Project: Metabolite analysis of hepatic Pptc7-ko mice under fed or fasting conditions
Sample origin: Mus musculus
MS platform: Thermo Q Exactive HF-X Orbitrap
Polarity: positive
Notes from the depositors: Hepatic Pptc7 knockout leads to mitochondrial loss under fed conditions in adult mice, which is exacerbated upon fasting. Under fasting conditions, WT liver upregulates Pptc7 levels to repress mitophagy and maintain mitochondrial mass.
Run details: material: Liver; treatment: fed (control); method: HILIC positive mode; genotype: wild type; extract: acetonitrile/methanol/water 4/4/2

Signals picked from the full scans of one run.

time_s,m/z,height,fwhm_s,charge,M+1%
453,814.6864,4.2e5,8,-,-
453,189.9695,3.9e5,18,-,-
453,156.1018,3.8e5,4,-,-
453,502.9727,3.3e5,11,-,-
453,392.2765,2.8e5,8,-,-
455,784.5141,7.4e5,8,1,53
455,368.2788,7.0e5,11,-,-
455,115.1231,5.3e5,32,-,-
455,289.2115,3.0e5,5,-,-
455,785.6494,2.9e5,10,-,-
457,152.0564,4.5e5,7,-,-
457,227.0765,1.3e6,3,-,-
457,481.2248,6.5e5,3,-,-
457,271.9723,4.6e5,19,-,-
457,788.5439,3.0e5,8,1,38
459,162.1486,3.1e5,5,-,-
459,344.2788,1.5e6,7,1,22
459,202.9688,1.1e6,20,-,-
459,704.5771,1.1e6,9,-,-
459,155.1176,6.6e5,5,-,-
459,342.2631,5.7e5,10,-,-
459,725.5556,5.4e5,11,-,-
459,167.1176,3.1e5,7,-,-
460,148.9931,9.9e5,32,-,-
460,231.0211,9.1e5,7,-,-
460,434.3117,7.6e5,28,1,31
460,351.0007,7.1e5,19,-,-
460,190.0447,6.4e5,7,-,-
460,313.0239,4.3e5,7,-,-
460,291.0295,2.8e5,7,-,-
460,164.9922,4.0e5,7,-,-
460,150.0912,3.8e5,7,-,-
461,143.1177,8.2e5,12,-,-
462,179.0349,1.6e6,13,-,-
462,247.1661,9.8e5,27,-,-
462,526.2921,9.3e5,4,-,-
462,502.2924,8.3e5,4,-,-
462,196.1441,6.8e5,4,-,-
462,266.0305,6.8e5,7,-,-
462,307.0070,6.5e5,7,-,-
462,236.1753,5.4e5,19,-,-
462,389.0098,4.5e5,8,-,-
462,228.0214,4.1e5,19,-,-
462,187.9984,4.1e5,19,-,-
462,267.9673,3.9e5,12,-,-
462,250.0532,3.9e5,7,-,-
462,269.9655,3.1e5,13,-,-
462,105.9958,2.9e5,18,-,-
462,112.0871,3.4e6,6,1,6
462,162.0084,8.8e5,14,-,-
462,545.4070,7.9e5,5,1,34
462,586.4416,3.8e5,6,2,58
462,572.4264,3.8e5,5,-,-
462,164.0066,3.7e5,13,-,-
462,433.0037,3.6e5,14,-,-
462,249.1803,3.1e5,4,-,-
462,472.3414,2.9e5,3,-,-
463,123.9407,3.3e5,32,-,-
464,111.0918,2.1e6,10,-,-
464,284.9717,1.0e6,19,-,-
464,454.3885,5.6e5,3,1,31
464,270.0013,3.4e5,18,-,-
465,820.5979,4.2e5,5,1,48
465,277.0140,3.6e5,13,-,-
465,145.0969,3.2e5,4,-,-
465,452.3727,7.6e5,3,1,29
465,266.0742,6.9e5,6,-,-
465,374.9943,6.5e5,4,-,-
465,87.0921,4.4e5,5,-,-
466,428.3735,3.0e6,3,1,34
466,448.3397,2.7e6,4,1,33
466,292.9914,7.4e5,10,-,-
466,450.3572,6.0e5,3,1,40
467,473.2638,2.7e6,22,1,28
467,446.3244,1.4e6,5,1,30
467,124.0869,1.3e6,20,-,-
467,112.0507,1.2e6,7,-,-
467,244.0923,7.6e5,5,-,-
467,168.1492,5.9e5,22,-,-
467,302.1453,3.3e5,4,-,-
467,206.1747,3.8e5,4,-,-
467,231.1699,3.8e5,4,-,-
468,412.3413,2.0e6,3,1,24
468,166.0720,1.7e6,8,1,9
468,252.0150,1.3e6,8,-,-
468,414.3572,1.2e6,3,1,30
468,225.2069,5.2e5,29,-,-
468,414.3211,5.0e5,3,-,-
468,631.4999,3.4e5,3,2,77
468,195.0111,3.2e5,10,-,-
468,219.9801,3.1e5,8,-,-
468,664.4560,2.9e6,64,-,-
468,526.2919,2.7e6,3,1,25
468,420.3080,2.3e6,3,1,31
468,188.0538,1.2e6,7,-,-
468,835.6643,1.1e6,3,1,44
468,217.0056,9.6e5,10,-,-
468,288.2891,6.5e5,59,-,-
468,548.2735,5.2e5,3,-,-
468,708.5104,5.1e5,6,1,45
468,211.0120,4.0e5,32,-,-
468,307.0243,3.8e5,9,-,-
468,244.2631,3.7e5,32,-,-
468,253.2382,3.4e5,12,-,-
468,224.1249,3.0e5,6,-,-
468,282.0254,2.9e5,6,-,-
469,74.0969,1.8e6,4,-,-
469,811.6668,1.3e6,3,1,48
469,316.2476,1.3e6,5,1,16
469,384.3103,1.2e6,4,1,26
469,247.0160,9.8e5,6,-,-
469,680.4789,9.6e5,36,-,-
469,130.1589,5.9e5,25,-,-
469,318.2996,5.3e5,35,1,25
469,395.2971,5.2e5,6,-,-
469,139.1228,5.1e5,64,-,-
469,524.2738,2.9e5,5,-,-
469,176.0291,3.7e6,8,1,6
469,150.9765,2.1e6,7,-,-
469,502.2920,1.7e6,4,1,26
469,174.1486,5.4e5,10,-,-
469,799.6668,5.2e5,5,1,50
470,358.2944,1.9e6,3,1,22
470,787.6660,1.1e6,4,1,45
470,356.2787,7.9e5,5,1,23
470,329.0188,7.2e5,7,-,-
470,314.2317,5.5e5,6,-,-
471,248.2110,1.3e6,4,2,35
471,785.6509,1.2e6,4,1,43
471,495.4147,9.2e5,4,1,42
471,665.4593,7.1e5,64,-,-
471,681.4825,4.8e5,26,-,-
471,113.1075,4.1e5,57,-,-
471,482.3235,2.3e6,3,1,26
471,165.0552,1.6e6,6,-,-
471,590.3206,1.3e6,6,1,36
471,392.2770,1.1e6,4,-,-
471,236.0375,8.6e5,11,-,-
471,323.0019,7.2e5,8,-,-
471,504.3053,5.4e5,3,-,-
471,552.4017,4.2e5,8,1,31
471,759.6323,3.9e5,3,-,-
471,442.3517,2.8e5,7,-,-
471,168.0474,2.8e5,5,-,-
471,500.2747,2.8e5,5,-,-
472,545.3419,2.6e6,7,-,-
472,394.2935,2.5e6,6,-,-
472,480.3077,2.1e6,3,1,26
472,566.3207,2.0e6,6,1,33
472,299.0084,9.4e5,10,-,-
472,538.3859,4.6e5,5,1,25
472,172.1693,3.0e6,7,1,12
472,731.6046,6.1e5,3,1,34
472,199.1802,4.6e5,5,-,-
473,214.0739,1.8e6,6,1,6
473,478.2922,8.9e5,4,1,28
473,236.0558,5.8e5,6,-,-
473,152.1067,3.8e5,7,-,-
473,562.3261,3.5e5,6,-,-
474,725.5555,1.8e6,3,1,47
474,476.2741,9.4e5,3,1,23
474,701.5578,6.4e5,3,1,42
474,146.1173,3.9e5,5,-,-
475,510.3548,1.1e6,4,1,31
475,202.9689,9.7e5,9,-,-
475,689.5580,4.7e5,3,1,41
475,200.0226,3.9e5,36,-,-
475,187.9984,3.2e5,8,-,-
475,532.3363,3.0e5,4,-,-
475,194.1649,3.0e5,14,-,-
475,342.2631,3.1e6,4,1,23
475,234.1518,1.8e6,5,1,12
475,160.1329,1.7e6,4,-,-
475,203.0148,1.2e6,5,-,-
475,366.2618,9.5e5,4,1,20
475,361.2729,5.8e5,4,-,-
475,194.1207,5.6e5,4,-,-
475,558.2948,5.3e5,4,-,-
475,452.2761,4.6e5,4,-,-
475,603.2971,4.0e5,4,-,-
475,624.3243,3.5e5,4,-,-
475,364.2453,3.4e5,2,-,-
475,223.0080,2.8e5,11,-,-
476,185.1645,3.4e6,6,1,11
476,534.2947,1.4e6,3,1,28
476,600.3258,9.1e5,3,1,30
476,594.3070,8.0e5,3,1,36
476,578.3292,5.6e5,4,1,41
476,281.9515,5.2e5,7,-,-
476,206.0271,3.7e5,9,-,-
476,288.1596,3.7e5,3,-,-
476,206.1518,3.1e5,5,-,-
476,478.3283,3.0e5,3,-,-
476,284.9718,9.4e5,8,-,-
476,351.0008,8.1e5,8,-,-
476,516.3051,7.3e5,4,1,28
476,99.0919,6.4e5,2,-,-
476,241.2031,4.8e5,4,2,39
476,228.0215,4.0e5,9,-,-
476,271.9723,3.5e5,7,-,-
476,616.2889,3.2e5,3,-,-
476,481.3992,3.2e5,4,-,-
476,433.0037,3.2e5,9,-,-
477,262.9811,2.4e6,8,-,-
477,494.3233,2.2e6,4,1,28
477,247.0035,1.2e6,8,1,13
477,120.9663,7.1e5,10,-,-
477,329.0063,4.1e5,7,1,24
477,426.9868,4.1e5,6,-,-
477,189.9695,3.8e5,7,-,-
477,590.3207,1.6e6,3,1,38
477,344.9838,1.3e6,8,-,-
477,304.0074,7.9e5,8,-,-
477,150.2140,4.9e5,5,-,-
477,323.0394,3.5e5,11,-,-
478,165.1053,1.5e6,3,-,-
478,324.1106,3.8e5,3,-,-
478,420.9696,3.1e5,7,-,-
478,297.9905,3.1e5,9,-,-
479,566.3208,2.7e6,3,1,29
479,72.0813,1.5e6,5,-,-
479,151.0941,9.9e5,5,1,19
479,99.0920,1.5e6,5,1,6
479,111.0918,1.0e6,8,-,-
479,148.0789,8.8e5,7,-,-
479,340.2475,7.7e5,2,-,-
479,328.2475,7.4e5,3,-,-
479,184.0554,4.8e5,2,-,-
479,354.2268,3.6e5,2,-,-
479,468.3075,3.6e5,4,-,-
479,244.9535,3.2e5,5,-,-
479,379.9934,2.8e5,7,-,-
480,386.2893,2.3e6,3,1,22
480,229.1906,1.6e6,5,1,11
480,400.3416,1.2e6,11,-,-
480,370.2944,9.7e5,11,-,-
480,708.5102,7.1e5,3,1,53
480,263.1748,4.8e5,5,-,-
480,482.3600,4.7e5,3,1,27
480,339.0171,3.6e5,9,-,-
480,388.3055,3.3e5,4,-,-
480,238.9866,3.2e5,5,-,-
480,338.2309,3.0e5,2,-,-
480,368.2787,2.9e5,11,-,-
480,398.3257,1.7e6,11,-,-
480,372.3101,1.6e6,10,1,21
480,426.3569,1.2e6,11,-,-
480,88.0874,1.0e6,4,-,-
480,424.3412,7.9e5,11,-,-
480,216.9808,3.4e5,10,-,-
480,216.9393,2.8e5,5,-,-
481,80.9483,2.0e6,11,-,-
481,124.0869,1.7e6,4,-,-
481,121.9744,1.0e6,10,-,-
481,214.9422,4.1e5,8,-,-
481,123.9714,3.7e5,10,-,-
481,69.0453,3.3e5,10,-,-
481,198.8618,3.3e5,9,-,-
481,196.8647,2.9e5,9,-,-
482,384.2737,1.1e6,5,1,22
482,184.0729,9.8e5,6,-,-
482,156.9837,5.8e5,8,-,-
482,361.2729,4.1e5,3,-,-
482,198.0102,1.7e6,8,-,-
483,200.0072,5.6e5,7,-,-
483,212.1178,5.2e5,45,-,-
484,302.2320,1.0e6,3,1,18
484,709.0715,3.5e5,4,-,-
484,312.2162,2.8e5,6,-,-
484,442.3518,1.9e6,4,1,26
484,713.0655,7.3e5,3,-,-
484,711.0687,7.0e5,4,-,-
484,552.4015,6.7e5,3,1,28
484,715.0627,5.7e5,4,-,-
484,300.2162,5.3e5,4,1,15
484,444.3682,4.9e5,3,-,-
484,550.3857,3.9e5,3,1,32
484,717.0597,3.5e5,4,-,-
484,382.2580,3.2e5,3,-,-
485,538.3859,8.5e5,3,1,29
485,566.3210,6.3e5,5,-,-
485,147.0761,3.4e5,6,-,-
486,124.0869,1.7e6,4,1,8
486,74.0970,1.5e6,17,-,-
486,220.1175,1.3e6,6,-,-
486,111.0918,1.2e6,28,-,-
486,118.0863,1.1e6,8,-,-
486,440.3362,1.0e6,3,1,25
486,82.9454,6.7e5,11,-,-
486,96.9221,5.9e5,10,-,-
487,708.5104,2.1e6,2,1,57
487,305.1601,1.4e6,3,1,16
487,136.0616,1.3e6,69,-,-
487,152.0703,1.2e6,6,-,-
487,202.1434,8.2e5,3,-,-
487,574.3159,7.1e5,3,-,-
487,415.2104,6.7e5,11,1,30
487,460.2685,6.0e5,3,-,-
487,598.3167,6.0e5,3,-,-
487,399.3291,5.5e5,11,-,-
487,233.1128,5.1e5,2,-,-
487,144.1017,5.0e5,10,-,-
487,438.3207,4.6e5,2,-,-
487,562.3257,4.4e5,4,-,-
487,398.2893,4.2e5,3,-,-
487,401.3448,3.6e5,10,-,-
487,473.2637,1.8e6,8,1,29
487,274.2734,1.4e6,15,1,18
487,412.3048,9.6e5,3,1,25
487,230.2475,8.4e5,5,1,16
487,310.1998,6.8e5,3,-,-
487,102.0916,4.9e5,9,-,-
487,279.6466,4.5e5,2,-,-
487,360.2743,4.2e5,3,-,-
487,302.3048,3.7e5,7,-,-
487,189.1231,3.0e5,4,-,-
487,421.3159,2.8e5,2,-,-
488,558.2945,1.7e6,3,1,29
488,532.3364,1.1e6,3,1,36
488,211.0120,8.1e5,3,-,-
488,508.3405,6.0e5,3,-,-
488,618.3065,5.2e5,2,-,-
488,527.3125,3.6e5,3,2,71
488,576.2800,1.7e6,3,1,24
488,386.2893,1.4e6,4,1,36
488,515.3122,1.3e6,2,2,64
488,202.9689,8.7e5,59,-,-
488,388.3051,7.4e5,5,-,-
488,356.2423,6.7e5,3,-,-
488,495.6140,6.3e5,3,-,-
488,624.3248,6.2e5,3,-,-
488,554.3910,6.1e5,2,-,-
488,499.0578,4.9e5,2,-,-
488,493.6416,4.5e5,2,-,-
488,540.3045,4.0e5,3,-,-
488,453.1663,2.8e5,6,-,-
488,726.4607,2.8e5,4,-,-
488,138.0579,2.8e5,5,-,-
489,600.3259,3.3e6,2,1,29
489,516.3047,3.1e6,3,1,34
489,594.3069,2.9e6,3,1,28
489,578.3291,2.0e6,3,1,36
489,603.2974,1.8e6,2,1,31
489,685.4344,1.7e6,17,1,52
489,616.2888,1.1e6,3,1,31
489,507.3235,1.0e6,2,-,-
489,991.6705,1.0e6,2,-,-
489,284.9718,1.0e6,27,-,-
489,288.1596,1.0e6,2,2,27
489,478.3287,8.5e5,3,-,-
489,351.0008,7.5e5,27,-,-
489,459.2471,7.4e5,2,-,-
489,79.9902,6.9e5,25,-,-
489,286.2006,6.2e5,5,1,30
489,398.2406,5.5e5,17,1,25
489,701.4078,5.1e5,5,1,37
489,305.3026,4.9e5,52,-,-
489,437.1913,4.9e5,5,-,-
489,207.1124,4.2e5,9,-,-
489,275.1094,4.0e5,5,-,-
489,228.0214,3.8e5,6,-,-
489,682.3234,3.7e5,2,-,-
489,187.9984,3.4e5,59,-,-
489,597.2807,3.4e5,2,-,-
489,510.3912,3.3e5,3,-,-
489,350.1859,3.2e5,3,-,-
489,363.1617,3.1e5,4,-,-
490,482.3235,1.5e6,3,1,26
490,132.0839,7.3e5,2,-,-
490,433.0038,3.8e5,27,-,-
490,583.3246,3.5e5,4,-,-
490,244.9536,3.5e5,8,-,-
490,508.3754,3.2e5,3,-,-
490,504.3055,3.2e5,4,-,-
490,130.0974,5.6e5,4,-,-
490,215.1751,3.6e5,4,-,-
491,217.1543,9.8e5,4,-,-
491,125.1073,8.7e5,14,-,-
491,135.0027,4.1e5,13,-,-
491,225.2069,3.5e5,22,-,-
491,468.3077,1.0e6,3,1,26
491,490.2897,2.8e5,3,-,-
492,210.0497,2.8e6,5,1,9
492,132.0840,2.2e6,4,1,7
492,482.3596,1.3e6,3,1,28
492,107.9670,8.5e5,12,-,-
492,144.0806,4.8e5,8,-,-
492,118.0652,3.5e5,5,-,-
492,504.3416,3.1e5,3,-,-
492,292.0525,3.1e5,5,-,-
492,368.0386,2.9e5,7,-,-
492,226.0236,2.8e5,5,-,-
493,274.2006,1.6e6,4,1,11
493,172.1329,1.4e6,7,1,10
493,103.0545,5.1e5,7,-,-
493,286.0357,3.8e5,5,-,-
494,192.1591,6.4e5,4,-,-
494,204.1049,1.4e6,6,1,10
496,162.0084,3.0e5,10,-,-
496,148.0788,3.6e5,5,-,-
